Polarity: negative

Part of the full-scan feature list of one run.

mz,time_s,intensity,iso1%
186.857,763,6.1e0,-
134.895,764,3.2e1,-
182.863,764,9.1e0,-
118.927,764,8.4e0,-
195.811,765,4.8e1,-
311.170,765,3.4e1,-
164.838,766,2.0e1,-
125.876,766,2.3e1,-
102.946,767,1.5e1,-
208.821,767,1.0e1,-
174.826,767,4.5e1,-
199.803,767,2.9e1,-
112.983,768,6.1e0,-
184.859,768,8.2e0,-
250.144,769,9.8e0,-
101.932,769,9.1e0,-
113.929,769,7.5e0,-
326.763,770,1.4e1,-
325.181,770,1.0e1,-
197.811,770,6.3e1,-
311.174,771,2.5e1,-
114.940,771,1.3e1,-
299.255,771,1.6e1,-
153.870,771,8.1e0,-
138.870,772,2.6e1,-
125.915,772,8.1e0,-
162.842,772,4.4e1,-
136.874,772,4.0e1,-
137.010,772,3.1e1,-
102.916,773,7.1e0,-
159.868,773,1.2e1,-
293.180,774,1.4e1,-
118.921,775,8.1e0,-
697.493,775,7.1e0,-
101.932,775,8.2e0,-
155.874,775,6.1e0,-
887.706,776,1.3e1,-
164.836,776,1.2e1,-
713.180,776,9.1e0,-
206.968,776,7.1e0,-
